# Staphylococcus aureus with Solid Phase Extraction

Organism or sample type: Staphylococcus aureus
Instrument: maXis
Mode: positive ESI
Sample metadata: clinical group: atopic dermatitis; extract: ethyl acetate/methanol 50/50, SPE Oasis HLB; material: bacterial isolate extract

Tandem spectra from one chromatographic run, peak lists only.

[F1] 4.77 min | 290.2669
141.075 4
204.066 10
210.226 15
242.225 10
242.259 12
244.006 10
251.050 14
290.265 100

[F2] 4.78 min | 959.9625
206.114 12
245.116 17
341.812 12
368.154 12
413.948 12
559.950 12
675.967 12
957.894 16
957.990 26
959.975 100

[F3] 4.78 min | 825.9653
244.932 11
245.896 11
262.895 10
269.976 9
288.931 11
355.216 10
360.209 11
626.995 10
693.935 11
825.960 100

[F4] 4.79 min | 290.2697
119.084 22
122.079 28
166.096 16
191.940 22
198.227 18
242.244 21
250.901 17
255.276 10
270.229 23
290.270 100

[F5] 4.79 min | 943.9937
155.068 5
205.105 6
234.033 7
249.131 7
300.995 4
497.291 6
767.520 6
778.968 5
886.239 4
943.995 100

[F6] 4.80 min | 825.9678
244.923 11
263.054 11
337.901 16
418.929 13
444.955 13
469.919 14
579.925 12
582.886 10
673.118 11
825.964 100

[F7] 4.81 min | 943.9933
139.041 10
172.974 8
218.861 9
351.150 9
468.243 9
494.934 9
588.251 10
827.930 10
848.916 9
943.981 100

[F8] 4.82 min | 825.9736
164.932 8
175.983 9
245.895 16
247.884 11
335.909 13
358.912 14
434.713 9
693.948 11
822.039 10
825.965 100

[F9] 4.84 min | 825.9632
192.948 11
245.905 11
295.887 14
358.886 13
457.968 12
583.945 14
623.973 11
695.886 16
821.976 11
825.974 100

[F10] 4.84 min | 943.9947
193.092 15
283.122 9
341.089 10
457.748 9
466.804 9
514.312 13
529.105 8
676.779 8
787.998 12
943.996 100

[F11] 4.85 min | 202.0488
137.960 20
164.927 24
202.052 100

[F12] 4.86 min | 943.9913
167.074 9
272.177 6
422.741 6
694.212 7
752.783 12
920.968 6
939.833 6
940.481 9
940.991 18
943.987 100

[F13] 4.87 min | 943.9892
236.240 4
346.978 14
374.798 9
377.234 10
598.765 8
636.001 7
842.271 4
858.955 9
866.948 8
943.985 100

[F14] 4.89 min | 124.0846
123.081 15
124.086 100

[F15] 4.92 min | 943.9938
197.128 9
350.789 13
517.028 6
671.148 8
837.163 8
848.298 8
903.931 8
921.995 11
940.978 5
943.991 100

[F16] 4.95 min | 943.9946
255.091 7
454.190 6
478.066 6
559.010 8
562.061 10
783.316 8
859.016 6
872.605 11
913.040 6
943.991 100

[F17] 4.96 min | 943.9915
217.119 12
315.089 15
351.852 11
407.045 9
474.174 13
662.815 17
677.993 9
723.863 13
941.321 16
943.982 100

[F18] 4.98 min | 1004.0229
161.018 11
245.097 14
253.111 14
302.990 11
344.135 11
423.046 13
943.922 24
943.993 100
944.991 37
946.011 11

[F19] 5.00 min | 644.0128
437.182 60
461.322 45
478.210 48
537.144 45
585.932 39
586.056 48
603.042 100
603.487 41
632.407 30

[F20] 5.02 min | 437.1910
239.911 100
275.137 44
308.363 23
361.792 55
372.834 38

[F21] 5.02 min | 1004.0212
156.069 10
200.097 12
247.078 8
250.179 8
554.812 12
789.975 9
943.877 9
943.916 13
943.980 100
945.019 11

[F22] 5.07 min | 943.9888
224.931 9
269.010 12
369.001 9
389.153 13
410.867 11
450.841 10
453.186 9
790.981 8
850.872 9
943.990 100

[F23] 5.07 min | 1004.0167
159.062 13
174.088 12
235.027 15
421.275 13
474.746 14
621.781 14
943.988 100
944.049 45
944.994 24
971.425 14

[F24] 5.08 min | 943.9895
294.935 8
333.896 8
352.982 7
480.491 8
484.061 7
515.200 8
685.142 6
920.935 6
941.005 6
943.990 100

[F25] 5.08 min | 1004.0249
84.906 11
295.046 13
426.146 16
747.062 12
751.632 11
864.793 12
882.800 11
943.987 100
944.999 24
946.028 17

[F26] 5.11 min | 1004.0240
209.087 18
390.216 10
403.152 11
409.202 10
472.017 13
519.328 16
801.844 13
944.002 100
944.989 44
951.578 11

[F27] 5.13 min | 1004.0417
167.057 14
249.130 13
298.066 10
494.215 11
518.913 11
585.051 15
678.964 15
944.004 100
944.953 14
945.009 52

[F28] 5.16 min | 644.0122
338.900 9
356.045 10
359.061 9
486.771 13
574.859 5
581.887 12
583.040 9
604.101 12
627.102 10
644.008 100

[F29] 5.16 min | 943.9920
219.124 10
220.887 11
232.027 10
358.118 8
372.180 6
413.038 6
573.038 6
792.948 7
845.479 7
944.000 100

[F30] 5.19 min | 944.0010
155.069 14
256.965 9
295.838 5
437.181 7
639.806 7
698.930 14
752.340 6
882.802 7
941.253 7
943.994 100

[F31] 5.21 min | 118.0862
118.086 100
118.248 5

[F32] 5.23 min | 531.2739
119.087 100
133.070 12
183.082 8
247.130 9
261.113 11
263.128 26
264.125 11
307.119 17
411.173 14
531.271 21

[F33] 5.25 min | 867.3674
281.913 4
354.998 3
416.225 5
418.901 3
421.815 3
452.504 4
453.168 100
454.168 27
455.166 10
456.166 4

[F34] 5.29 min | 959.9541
245.098 20
249.135 17
360.933 19
384.758 23
387.160 18
510.325 19
601.055 18
883.879 20
958.024 23
959.958 100

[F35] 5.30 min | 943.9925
198.130 8
238.956 9
285.109 6
291.046 4
397.200 9
432.238 8
686.827 11
842.872 11
887.421 13
944.003 100

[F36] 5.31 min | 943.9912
221.075 10
384.810 13
402.800 10
451.142 6
456.799 14
512.707 6
839.883 7
882.934 7
909.418 7
943.990 100

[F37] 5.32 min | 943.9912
254.160 11
361.921 5
377.720 9
389.814 8
750.003 6
788.933 11
880.902 5
899.013 5
930.886 5
943.985 100

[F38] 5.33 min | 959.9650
97.027 28
211.063 19
275.160 23
309.137 15
508.721 17
561.900 9
601.948 13
692.753 14
957.986 21
959.977 100

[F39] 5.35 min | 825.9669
232.975 11
245.893 11
247.938 10
248.891 8
292.920 10
340.896 13
454.172 8
581.935 10
656.949 9
825.966 100

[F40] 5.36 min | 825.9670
245.898 11
246.940 13
263.101 11
328.231 13
468.738 11
543.989 11
581.944 11
693.970 11
722.943 11
825.967 100

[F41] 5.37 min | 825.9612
263.904 9
337.898 10
359.948 9
380.887 10
380.925 8
541.798 9
693.933 10
693.971 10
695.967 12
825.958 100

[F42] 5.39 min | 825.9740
175.071 8
245.895 8
263.902 18
333.977 9
405.898 8
445.147 12
530.712 8
581.969 9
685.399 8
825.984 100

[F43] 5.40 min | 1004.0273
244.987 9
311.142 14
368.993 8
372.200 10
481.003 9
487.882 9
784.482 9
830.833 8
944.002 100
945.003 17

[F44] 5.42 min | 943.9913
213.114 11
273.914 9
520.006 8
628.745 9
640.498 16
645.024 6
862.835 17
882.022 8
901.875 8
943.990 100

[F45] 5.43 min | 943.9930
156.954 8
237.180 4
246.885 8
463.773 13
669.009 4
898.961 6
943.990 100

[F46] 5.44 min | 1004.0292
80.947 23
263.120 20
286.135 20
417.178 27
725.029 22
943.945 48
944.003 100
944.945 37
945.008 48
999.474 25

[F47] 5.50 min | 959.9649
229.918 14
396.844 11
437.952 21
690.797 12
702.044 10
826.985 13
918.038 11
957.990 32
958.047 13
959.965 100

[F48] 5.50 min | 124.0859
124.041 23
124.088 100

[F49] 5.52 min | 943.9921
293.188 6
314.939 10
327.198 9
403.112 7
456.998 6
601.174 9
639.083 6
805.063 6
923.127 6
944.001 100

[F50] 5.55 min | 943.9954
266.865 6
404.006 6
430.943 6
437.176 6
447.977 6
595.324 5
768.036 6
881.133 6
902.978 5
943.987 100

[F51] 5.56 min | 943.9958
112.051 8
141.049 12
154.114 11
181.049 13
376.950 10
489.247 12
717.694 7
868.958 7
881.951 6
943.988 100

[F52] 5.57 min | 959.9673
256.955 28
284.088 29
330.966 20
335.896 22
402.998 26
602.932 30
816.147 21
923.390 27
958.001 47
959.958 100

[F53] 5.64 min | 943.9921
113.987 16
298.155 14
319.215 10
472.143 10
575.793 13
708.193 11
868.830 9
883.063 11
940.140 10
943.985 100

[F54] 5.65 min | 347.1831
276.146 8
290.886 5
345.204 9
345.247 12
345.287 10
347.183 100

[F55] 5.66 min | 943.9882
222.132 11
264.870 10
370.883 9
375.914 8
535.163 8
666.859 8
768.482 11
793.294 8
903.045 11
943.995 100

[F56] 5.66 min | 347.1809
194.837 7
258.094 6
276.110 6
303.089 10
303.197 11
311.052 12
312.298 8
324.906 11
336.890 11
347.186 100

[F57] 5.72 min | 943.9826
249.994 7
394.973 5
438.732 7
522.789 4
677.970 7
721.795 5
767.481 6
827.146 5
894.989 4
943.991 100

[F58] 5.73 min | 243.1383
201.018 18
203.097 20
225.187 19
227.124 18
243.138 100

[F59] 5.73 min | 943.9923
267.123 23
360.086 18
407.169 25
479.093 15
498.140 15
676.035 16
769.072 16
881.864 23
885.041 15
943.989 100

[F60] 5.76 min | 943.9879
167.212 4
221.142 8
233.107 14
372.205 10
497.108 4
730.972 8
861.488 11
943.993 100

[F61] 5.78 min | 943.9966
325.269 12
500.219 9
552.487 9
553.613 10
676.175 6
758.003 11
764.131 6
861.092 6
941.875 13
943.985 100

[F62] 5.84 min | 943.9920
276.933 13
336.900 10
413.278 11
601.699 10
645.094 11
645.992 15
671.371 9
824.973 9
940.370 6
943.990 100

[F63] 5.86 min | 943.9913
126.947 11
417.055 14
424.878 13
546.205 7
570.919 7
786.840 10
849.118 7
904.022 7
941.437 9
943.989 100

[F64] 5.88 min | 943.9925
192.884 11
279.955 12
315.031 9
392.053 7
479.110 8
634.237 7
645.109 10
708.860 5
836.056 5
943.991 100

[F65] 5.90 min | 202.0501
90.961 7
177.962 23
180.014 5
184.138 17
202.049 100

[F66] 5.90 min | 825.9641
245.894 13
291.939 9
337.894 9
356.918 11
363.939 10
413.204 10
449.927 9
469.927 10
581.930 17
825.960 100

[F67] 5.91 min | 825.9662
226.950 78
337.907 78
349.958 62
426.810 65
427.923 59
581.919 94
693.935 100
711.949 59
748.968 64
822.988 94

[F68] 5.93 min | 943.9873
451.855 4
471.233 11
537.770 10
642.047 6
662.839 9
713.616 8
720.032 8
736.755 7
913.240 7
943.984 100

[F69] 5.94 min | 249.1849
124.069 34
187.030 26
193.125 100
218.897 50
227.957 51

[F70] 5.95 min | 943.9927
240.984 7
359.928 9
365.151 9
500.283 5
520.995 8
611.202 10
622.014 7
753.169 5
761.914 5
943.997 100

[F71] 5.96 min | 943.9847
278.143 16
340.914 12
416.709 9
457.150 17
520.734 7
587.869 11
741.045 8
780.950 9
907.031 12
943.991 100

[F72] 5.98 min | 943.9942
187.927 8
566.888 12
585.991 6
587.023 13
643.083 3
659.992 7
682.956 9
887.050 5
902.970 8
943.985 100

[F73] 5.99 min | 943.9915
272.978 8
450.281 8
566.914 9
575.366 10
660.993 11
666.288 9
688.007 7
916.995 8
925.001 7
943.993 100

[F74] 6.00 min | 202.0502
159.963 22
174.862 8
177.979 48
197.011 14
200.236 14
202.049 100

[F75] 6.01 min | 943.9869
244.128 18
298.992 14
311.115 9
314.123 10
469.329 12
608.839 9
612.060 12
658.919 10
942.036 10
943.984 100

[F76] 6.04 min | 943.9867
256.996 6
301.911 10
435.391 4
497.102 4
623.566 9
698.088 10
789.796 9
895.308 6
943.995 100

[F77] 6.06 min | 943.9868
155.105 13
277.956 13
325.269 10
367.253 21
551.080 11
809.781 4
883.002 10
902.844 13
944.000 100

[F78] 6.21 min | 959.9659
334.877 10
596.833 9
676.730 8
692.962 7
747.138 12
772.091 10
903.727 7
914.947 7
957.970 41
959.960 100

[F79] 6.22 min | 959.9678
132.985 24
321.894 18
378.924 17
433.940 20
602.928 19
825.963 18
826.017 20
918.968 18
958.002 41
959.958 100

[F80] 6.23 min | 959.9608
207.075 11
354.896 11
523.280 10
571.578 16
607.034 12
789.992 11
919.080 13
926.392 9
957.994 24
959.959 100

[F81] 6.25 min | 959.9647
269.006 21
302.860 16
357.150 20
362.160 15
753.463 15
777.344 13
825.973 27
826.954 15
958.016 28
959.966 100

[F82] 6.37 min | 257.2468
103.071 71
201.051 39
230.244 100
239.099 38
239.208 61
241.198 35

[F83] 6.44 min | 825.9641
198.978 19
229.920 14
247.939 10
263.902 9
285.017 13
327.009 9
357.902 9
581.930 15
693.955 23
825.965 100

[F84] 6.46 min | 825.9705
123.116 11
245.896 12
263.903 20
299.923 12
337.912 16
357.917 13
376.895 13
581.928 20
583.938 16
825.968 100

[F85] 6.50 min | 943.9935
198.975 18
440.663 12
512.299 12
607.977 15
609.026 11
686.435 11
826.336 16
867.625 11
904.388 19
943.990 100

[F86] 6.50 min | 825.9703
247.891 14
299.939 11
357.895 14
442.911 11
449.926 12
469.940 12
581.948 14
583.923 17
765.964 11
825.961 100

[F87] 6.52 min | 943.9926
176.068 6
325.211 7
351.144 5
363.190 6
538.940 6
579.546 6
606.117 8
860.734 5
939.657 5
943.995 100

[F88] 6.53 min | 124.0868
123.090 24
124.023 13
124.087 100

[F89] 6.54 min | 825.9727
174.995 12
232.926 12
263.902 22
359.138 12
377.921 16
469.912 20
473.902 18
693.946 15
822.022 13
825.971 100

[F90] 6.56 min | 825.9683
217.079 7
224.092 8
245.900 8
296.908 7
355.916 8
681.719 7
693.924 15
767.479 8
768.470 7
825.963 100

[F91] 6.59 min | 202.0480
80.952 29
202.049 100

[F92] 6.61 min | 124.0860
114.268 5
124.086 100

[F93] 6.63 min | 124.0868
124.038 25
124.085 100
124.458 5

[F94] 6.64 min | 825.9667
91.054 16
198.984 16
234.991 13
240.144 13
252.935 13
284.890 13
413.947 23
427.743 13
582.919 16
825.970 100

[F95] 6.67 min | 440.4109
283.264 8
284.265 15
300.293 14
325.008 16
340.319 32
411.461 4
440.414 100

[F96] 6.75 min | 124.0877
124.039 12
124.086 100
124.193 3

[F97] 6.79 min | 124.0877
107.055 16
124.087 100

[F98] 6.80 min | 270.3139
138.135 100
171.069 48

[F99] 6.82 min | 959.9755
245.101 17
387.926 23
388.009 26
427.206 30
445.943 12
587.557 16
693.104 13
898.412 19
957.976 45
959.971 100

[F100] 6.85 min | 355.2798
82.945 25
117.071 22
226.963 37
249.207 26
295.143 35
321.272 27
326.887 27
331.308 73
332.307 48
355.282 100

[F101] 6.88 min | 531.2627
219.058 14
308.817 4
320.101 8
375.174 8
376.172 13
487.266 9
515.216 11
531.264 100

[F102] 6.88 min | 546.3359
217.080 13
263.048 24
319.106 16
375.126 14
375.173 64
431.235 13
432.236 15
487.297 100
488.300 31
509.263 10

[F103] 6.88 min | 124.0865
116.975 11
124.087 100

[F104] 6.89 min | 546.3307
263.045 29
264.052 15
319.105 28
320.111 13
375.170 67
376.173 16
431.212 10
487.242 10
487.297 100
488.303 32

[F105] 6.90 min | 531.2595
263.046 15
269.940 6
343.225 7
375.192 8
377.174 5
487.294 7
488.321 4
516.222 6
529.343 9
531.260 100

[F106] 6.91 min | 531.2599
217.215 5
314.909 14
319.110 9
375.153 10
376.135 11
487.293 14
517.232 11
527.562 8
528.269 20
531.260 100

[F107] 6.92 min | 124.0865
123.053 11
123.947 9
124.084 100

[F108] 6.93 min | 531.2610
117.067 26
263.062 17
307.201 6
323.912 15
349.131 11
389.234 14
487.311 12
488.328 23
531.264 100

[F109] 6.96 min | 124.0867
113.964 9
124.087 100

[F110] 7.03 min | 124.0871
102.957 19
124.088 100

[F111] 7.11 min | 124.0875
115.968 12
124.087 100

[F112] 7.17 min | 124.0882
84.959 13
98.965 13
124.089 100

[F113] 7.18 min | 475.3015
251.046 100
252.048 21
307.064 15
307.109 73
363.170 68
364.179 44
419.234 90
420.230 34
421.242 19
475.302 72

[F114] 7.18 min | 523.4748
226.223 12
250.038 15
375.257 6
481.520 8
491.249 12
521.393 17
523.474 100

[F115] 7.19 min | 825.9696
188.940 18
299.925 20
337.917 14
353.279 23
354.263 13
441.234 14
476.923 13
497.282 27
498.289 18
825.972 100

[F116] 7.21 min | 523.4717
95.082 12
109.101 28
113.097 10
132.989 11
269.312 10
301.049 12
301.105 13
375.180 9
508.426 7
523.470 100

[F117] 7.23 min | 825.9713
227.890 16
245.887 15
263.898 19
268.883 14
433.945 14
469.935 14
581.937 33
657.897 17
693.968 27
825.966 100

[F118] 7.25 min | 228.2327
163.972 14
228.233 100
